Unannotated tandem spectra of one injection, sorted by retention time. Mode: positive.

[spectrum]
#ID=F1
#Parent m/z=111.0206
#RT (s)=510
78.9996 (60); 83.9975 (6); 88.0037 (100); 88.0690 (7); 91.9907 (10); 97.0087 (41); 98.0035 (27); 99.9273 (6);
106.0142 (19)

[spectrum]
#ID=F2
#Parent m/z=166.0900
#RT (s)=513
83.0632 (11); 84.0624 (11); 107.0493 (9); 108.0331 (11); 120.0800 (100); 121.0504 (7); 124.0874 (34); 125.0720 (13);
125.0979 (10); 126.0623 (13); 127.0854 (7); 134.0740 (12); 137.1051 (6); 148.0870 (18); 149.1122 (10); 150.0634 (8);
151.1119 (10)

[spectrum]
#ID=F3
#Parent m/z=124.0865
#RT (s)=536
83.0615 (2); 124.0864 (100)

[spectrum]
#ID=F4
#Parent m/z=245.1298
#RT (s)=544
98.0566 (11); 120.0839 (38); 121.0845 (10); 124.0866 (9); 158.9579 (8); 161.0968 (17); 162.9411 (11); 163.0968 (10);
203.1199 (13); 209.1763 (9); 217.1304 (12); 226.1811 (16); 232.8673 (13); 238.8751 (13); 245.1303 (100)

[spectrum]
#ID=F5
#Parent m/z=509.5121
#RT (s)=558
226.2225 (22); 243.2485 (6); 253.2676 (45); 254.2502 (100); 255.2547 (33); 271.2777 (58); 272.2783 (15); 281.2987 (37);
282.2820 (93); 283.2872 (39); 299.3090 (36); 300.3217 (9); 309.3365 (6); 310.3213 (11); 311.3221 (5); 327.3407 (5);
507.3621 (6); 509.5128 (58)

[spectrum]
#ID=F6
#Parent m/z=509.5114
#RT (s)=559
189.1200 (5); 226.2243 (14); 243.2467 (15); 253.2672 (17); 254.2520 (94); 255.2551 (15); 256.2611 (9); 271.2781 (40);
281.3013 (43); 282.2310 (5); 282.2833 (100); 283.2859 (25); 299.3126 (27); 309.3331 (6); 310.3144 (18); 327.3420 (8);
491.4987 (5); 509.5070 (52)

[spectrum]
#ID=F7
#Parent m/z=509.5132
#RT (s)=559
190.9025 (6); 225.2396 (14); 226.2174 (25); 243.2445 (13); 253.2682 (19); 254.2532 (86); 255.2489 (8); 271.2788 (57);
281.2999 (14); 282.2850 (100); 283.2905 (14); 293.1545 (5); 299.3120 (33); 300.3176 (6); 307.1523 (5); 310.3161 (24);
311.3164 (19); 509.5117 (56)

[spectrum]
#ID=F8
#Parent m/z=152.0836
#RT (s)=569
109.0720 (9); 110.0785 (13); 124.0882 (9); 134.0743 (7); 134.0877 (7); 136.0449 (5); 136.1006 (9); 152.0850 (100)

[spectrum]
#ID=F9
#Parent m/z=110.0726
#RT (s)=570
79.0001 (11); 79.9969 (7); 82.0621 (9); 84.9948 (14); 88.0062 (25); 91.0087 (9); 93.0443 (11); 97.0079 (18);
100.0143 (10); 110.0741 (100)

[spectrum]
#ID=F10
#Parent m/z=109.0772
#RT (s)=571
88.0062 (21); 97.0100 (14); 98.0002 (6); 99.9795 (4); 109.0766 (100)

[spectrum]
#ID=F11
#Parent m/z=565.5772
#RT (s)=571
263.1340 (4); 281.3016 (17); 282.2838 (100); 283.2883 (15); 299.3104 (41); 300.3124 (12); 309.3331 (22); 310.3151 (94);
311.3185 (25); 327.3428 (39); 328.3464 (14); 565.5769 (70)

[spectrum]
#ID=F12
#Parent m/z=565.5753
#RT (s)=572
281.2979 (29); 282.2837 (100); 283.2855 (14); 284.2920 (5); 299.3088 (50); 300.3154 (7); 309.3307 (27); 310.3164 (90);
311.3206 (23); 327.3423 (55); 328.3462 (8); 565.5757 (88)

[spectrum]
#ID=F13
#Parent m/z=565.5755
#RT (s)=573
281.2988 (26); 282.2838 (100); 283.2885 (16); 299.3093 (43); 300.3149 (11); 309.3293 (25); 310.3153 (80); 311.3201 (13);
327.3417 (45); 328.3423 (9); 565.5763 (82)

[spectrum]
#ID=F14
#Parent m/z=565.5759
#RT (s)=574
281.2989 (24); 282.2845 (95); 283.2887 (17); 299.3101 (45); 300.3103 (5); 309.3315 (32); 310.3155 (100); 311.3181 (16);
327.3419 (45); 328.3445 (12); 565.5750 (83)

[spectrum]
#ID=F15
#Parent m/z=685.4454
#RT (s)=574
209.0863 (1); 233.0259 (1); 310.3066 (1); 310.3339 (1); 325.1659 (1); 329.1589 (1); 340.0770 (1); 391.2159 (1);
440.2056 (1); 496.2871 (1); 587.5533 (1); 606.9758 (1); 609.3992 (1); 622.9574 (1); 665.4756 (2); 669.4078 (1);
683.7682 (1); 685.4473 (100)

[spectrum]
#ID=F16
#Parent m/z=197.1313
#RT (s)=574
81.0741 (10); 97.0637 (5); 100.0798 (20); 107.0736 (8); 139.1125 (8); 142.0543 (8); 154.0686 (7); 155.0816 (8);
169.1327 (8); 171.0877 (8); 197.1306 (100)

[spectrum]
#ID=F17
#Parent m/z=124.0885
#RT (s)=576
83.0643 (1); 95.0625 (1); 107.0636 (1); 108.0399 (1); 124.0885 (100)

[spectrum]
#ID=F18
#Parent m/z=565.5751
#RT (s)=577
281.2997 (21); 282.2836 (88); 283.2872 (14); 299.3103 (38); 300.3114 (7); 309.3312 (23); 310.3153 (100); 311.3175 (20);
327.3425 (39); 328.3466 (9); 565.5750 (69)

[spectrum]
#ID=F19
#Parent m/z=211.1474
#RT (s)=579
86.1000 (5); 98.0605 (15); 100.1130 (8); 111.0346 (5); 115.0540 (8); 125.0980 (5); 125.1240 (6); 138.1278 (8);
139.1522 (8); 153.0644 (13); 154.0760 (9); 155.0844 (10); 156.0793 (8); 157.0999 (9); 211.1472 (100)

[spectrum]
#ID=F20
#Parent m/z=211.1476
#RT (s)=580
83.0739 (9); 98.0631 (9); 98.0909 (9); 150.0699 (7); 183.1504 (11); 186.0972 (5); 193.0803 (8); 196.0963 (9);
211.1454 (100)

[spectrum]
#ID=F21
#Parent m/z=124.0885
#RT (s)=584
83.0599 (1); 83.0988 (1); 84.0444 (1); 84.0606 (1); 105.0436 (1); 105.9706 (1); 107.0616 (1); 108.0650 (1);
124.0885 (100)

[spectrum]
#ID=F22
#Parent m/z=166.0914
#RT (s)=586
84.0658 (7); 103.0574 (15); 107.0657 (7); 108.0443 (6); 119.0760 (7); 120.0827 (100); 122.0635 (6); 124.0876 (51);
125.0745 (11); 126.0818 (6); 131.0511 (7); 132.0281 (6); 137.1073 (7); 147.0827 (7); 148.0873 (15); 149.0702 (10);
149.1093 (11); 164.1217 (6)

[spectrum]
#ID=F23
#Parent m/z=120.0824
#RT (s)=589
77.0444 (6); 93.0724 (10); 94.0318 (14); 105.0732 (20); 120.0823 (100)

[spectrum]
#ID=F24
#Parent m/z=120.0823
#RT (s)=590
78.0284 (8); 78.9301 (8); 103.0530 (16); 105.0707 (6); 120.0831 (100)

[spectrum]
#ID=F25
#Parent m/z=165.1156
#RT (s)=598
82.0646 (3); 83.0617 (20); 84.0583 (3); 103.0567 (2); 107.0608 (3); 108.0808 (6); 110.0845 (2); 120.0854 (8);
122.0633 (2); 123.0763 (3); 123.0950 (3); 124.0889 (24); 125.0841 (14); 125.1110 (2); 137.1092 (2); 147.0916 (12);
148.0858 (19); 165.1156 (100)

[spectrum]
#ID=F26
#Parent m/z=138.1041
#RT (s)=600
95.0635 (4); 96.0798 (5); 97.0796 (5); 98.0692 (5); 107.0684 (5); 110.0760 (6); 110.0980 (4); 120.0634 (4);
121.0580 (2); 121.0772 (4); 122.0645 (4); 138.1038 (100)

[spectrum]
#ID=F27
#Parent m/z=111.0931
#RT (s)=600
88.0046 (16); 93.0473 (11); 97.0109 (12); 99.0029 (7); 111.0934 (100)

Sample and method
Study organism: Homo sapiens
Instrument: maXis
Study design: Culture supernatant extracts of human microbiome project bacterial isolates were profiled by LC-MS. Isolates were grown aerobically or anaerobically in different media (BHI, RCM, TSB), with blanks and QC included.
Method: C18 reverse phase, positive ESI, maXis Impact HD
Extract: SPE, 100% methanol elution
Material: culture supernatant
Strain: Clostridium cadaveris CC40 001C
Setting: anaerobic
Medium: tryptic soy broth
Study: HMP cultures full set
